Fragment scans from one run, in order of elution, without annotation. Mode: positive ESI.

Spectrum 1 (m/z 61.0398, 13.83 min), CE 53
58.9151 | 2; 61.0401 | 100

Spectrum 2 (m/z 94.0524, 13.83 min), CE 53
54.0345 | 89; 62.8097 | 87; 63.0481 | 85; 65.9437 | 93; 80.8611 | 100; 91.8027 | 91

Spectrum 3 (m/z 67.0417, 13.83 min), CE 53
51.8299 | 83; 55.6767 | 80; 61.8824 | 87; 67.0422 | 100

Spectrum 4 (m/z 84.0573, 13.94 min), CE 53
56.0499 | 100; 60.2728 | 36; 71.7450 | 43

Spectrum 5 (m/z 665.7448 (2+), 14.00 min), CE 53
91.9480 | 26; 91.9529 | 37; 104.1076 | 70; 149.8050 | 20; 165.8399 | 18; 221.0196 | 100; 322.9989 | 21; 452.6986 | 22; 537.1943 | 59; 657.0338 | 19; 691.1993 | 30; 794.2940 | 56; 890.6555 | 23

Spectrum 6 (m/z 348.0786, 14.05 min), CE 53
60.0811 | 42; 104.1074 | 64; 181.2271 | 40; 221.0185 | 38; 231.9225 | 37; 280.0929 | 100

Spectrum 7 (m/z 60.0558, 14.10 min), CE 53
60.0449 | 14; 60.0562 | 100; 60.0813 | 21

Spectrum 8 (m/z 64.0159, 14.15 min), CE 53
52.6641 | 74; 58.4413 | 74; 59.5659 | 100; 64.0186 | 86

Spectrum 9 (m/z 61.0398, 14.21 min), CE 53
51.7351 | 2; 61.0401 | 100

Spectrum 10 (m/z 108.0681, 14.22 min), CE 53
51.1766 | 67; 56.5828 | 75; 56.6667 | 76; 57.1781 | 94; 67.3345 | 75; 71.9039 | 90; 73.0193 | 100; 73.9902 | 92; 89.2374 | 93

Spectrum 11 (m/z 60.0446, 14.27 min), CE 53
60.0561 | 100; 60.0812 | 15

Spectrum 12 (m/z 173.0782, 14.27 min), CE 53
84.0811 | 30; 86.0968 | 100; 161.8605 | 18; 173.0792 | 30

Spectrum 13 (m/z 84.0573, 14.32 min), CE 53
56.0500 | 100; 74.2937 | 33

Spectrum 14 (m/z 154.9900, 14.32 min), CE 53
79.0340 | 90; 118.8503 | 95; 123.9244 | 100

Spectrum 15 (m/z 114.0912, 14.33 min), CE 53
79.0548 | 20; 114.0918 | 100

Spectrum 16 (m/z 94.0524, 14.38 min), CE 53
64.0026 | 94; 68.1966 | 87; 68.9686 | 100; 78.4474 | 82; 87.4573 | 86

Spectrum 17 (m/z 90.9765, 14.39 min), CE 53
53.4105 | 67; 53.7076 | 75; 58.1792 | 100; 59.1471 | 71; 64.2375 | 78; 67.8735 | 76; 69.0201 | 65; 79.9348 | 67

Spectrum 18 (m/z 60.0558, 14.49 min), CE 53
60.0561 | 100; 60.0812 | 15

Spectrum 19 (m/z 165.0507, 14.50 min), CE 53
69.9721 | 82; 71.5362 | 77; 71.8328 | 80; 81.8415 | 97; 91.5988 | 86; 107.9779 | 100

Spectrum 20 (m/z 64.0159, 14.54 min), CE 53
51.6910 | 83; 51.9738 | 99; 53.0570 | 100; 54.5696 | 99

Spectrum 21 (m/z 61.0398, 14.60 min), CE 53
58.5155 | 1; 61.0401 | 100

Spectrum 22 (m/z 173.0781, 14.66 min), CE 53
51.9851 | 15; 86.0968 | 100; 163.1639 | 19; 173.0791 | 28

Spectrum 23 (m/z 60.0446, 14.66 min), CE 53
60.0449 | 14; 60.0561 | 100; 60.0813 | 18

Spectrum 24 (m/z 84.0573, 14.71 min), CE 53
56.0499 | 100

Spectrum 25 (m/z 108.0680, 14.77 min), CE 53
55.7842 | 83; 57.0941 | 78; 59.2253 | 89; 73.9048 | 89; 75.2566 | 91; 83.6010 | 100

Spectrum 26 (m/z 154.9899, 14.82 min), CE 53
64.1993 | 82; 72.9372 | 90; 80.2872 | 100; 125.0657 | 82; 140.2359 | 99

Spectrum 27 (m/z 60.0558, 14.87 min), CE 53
60.0449 | 13; 60.0561 | 100; 60.0812 | 18

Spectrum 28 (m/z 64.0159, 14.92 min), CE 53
58.2970 | 46; 64.0186 | 100

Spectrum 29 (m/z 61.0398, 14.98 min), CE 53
54.5128 | 2; 61.0401 | 100

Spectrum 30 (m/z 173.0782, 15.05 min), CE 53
86.0966 | 100; 93.1213 | 24; 151.1324 | 31; 173.0786 | 55

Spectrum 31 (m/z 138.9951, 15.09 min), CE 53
81.0450 | 97; 92.1111 | 100; 93.0456 | 71; 129.0885 | 80

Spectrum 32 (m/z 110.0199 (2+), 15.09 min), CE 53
64.8727 | 58; 67.6669 | 52; 73.0261 | 59; 83.0606 | 66; 91.9530 | 100; 139.6951 | 69; 156.5166 | 61; 212.8070 | 71

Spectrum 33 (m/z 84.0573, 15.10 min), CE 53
52.1870 | 30; 55.2430 | 38; 55.6941 | 33; 56.0500 | 100; 78.8032 | 33

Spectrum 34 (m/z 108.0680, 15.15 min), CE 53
58.0168 | 73; 68.9928 | 100; 79.0585 | 90

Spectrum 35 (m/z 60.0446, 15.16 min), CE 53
60.0449 | 15; 60.0561 | 100; 60.0812 | 18

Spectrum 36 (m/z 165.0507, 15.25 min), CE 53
80.0499 | 25; 101.0257 | 49; 119.0193 | 100; 137.0303 | 35

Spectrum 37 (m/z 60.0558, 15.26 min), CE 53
60.0449 | 15; 60.0561 | 100; 60.0812 | 20

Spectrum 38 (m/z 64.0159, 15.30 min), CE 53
52.2969 | 67; 54.1728 | 70; 64.0184 | 100

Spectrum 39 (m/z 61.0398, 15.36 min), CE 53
61.0401 | 100; 61.0847 | 3

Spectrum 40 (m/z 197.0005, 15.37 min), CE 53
52.9940 | 33; 59.3870 | 34; 72.9374 | 100; 81.7453 | 37; 86.7006 | 37; 86.7563 | 35; 112.0210 | 36

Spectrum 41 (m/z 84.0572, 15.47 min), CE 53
52.0605 | 19; 56.0500 | 100; 74.0968 | 24; 79.8777 | 20

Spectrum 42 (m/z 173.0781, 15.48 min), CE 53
64.9837 | 17; 86.0969 | 100; 132.1026 | 19; 133.0524 | 19

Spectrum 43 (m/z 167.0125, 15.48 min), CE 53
65.0654 | 61; 68.4402 | 63; 85.3977 | 70; 88.5371 | 64; 126.0195 | 100; 153.7486 | 74

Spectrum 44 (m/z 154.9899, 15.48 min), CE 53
58.9581 | 57; 59.0809 | 48; 72.0643 | 71; 111.0921 | 100

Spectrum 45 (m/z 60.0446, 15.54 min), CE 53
60.0449 | 14; 60.0561 | 100; 60.0812 | 17

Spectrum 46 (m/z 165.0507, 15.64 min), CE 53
53.9688 | 39; 119.0195 | 100; 120.9055 | 45; 150.8309 | 42

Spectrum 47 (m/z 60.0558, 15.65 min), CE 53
60.0449 | 15; 60.0561 | 100; 60.0813 | 19

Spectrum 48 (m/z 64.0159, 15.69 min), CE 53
50.1986 | 83; 50.7921 | 77; 51.2181 | 82; 51.3064 | 69; 52.0391 | 90; 52.0472 | 95; 52.5899 | 70; 53.7967 | 92; 53.8699 | 86; 54.2037 | 75; 54.4617 | 85; 54.6240 | 93; 55.3848 | 73; 55.5833 | 83; 55.7332 | 84; 56.0408 | 95; 56.9878 | 74; 57.5052 | 100; 57.6317 | 89; 61.6228 | 81

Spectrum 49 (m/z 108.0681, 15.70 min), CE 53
53.2968 | 89; 57.4448 | 75; 68.3910 | 100; 80.5438 | 89

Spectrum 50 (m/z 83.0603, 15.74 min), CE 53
74.0967 | 23; 83.0607 | 100

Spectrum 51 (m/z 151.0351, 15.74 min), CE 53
50.4142 | 60; 53.8692 | 57; 61.8649 | 50; 77.7125 | 56; 80.3000 | 72; 85.2350 | 57; 86.9926 | 62; 100.0243 | 80; 105.0036 | 100

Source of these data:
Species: Rattus norvegicus
MS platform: Thermo Q Exactive Orbitrap
Run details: dose: 15 mg/kg/day; material: serum; time: 3 weeks treatment; health: chronic social isolation (depression model); treatment: fluoxetine; chromatography: HILIC; SeQuant ZIC-HILIC (150 x 2.1mm,5um)
Dataset: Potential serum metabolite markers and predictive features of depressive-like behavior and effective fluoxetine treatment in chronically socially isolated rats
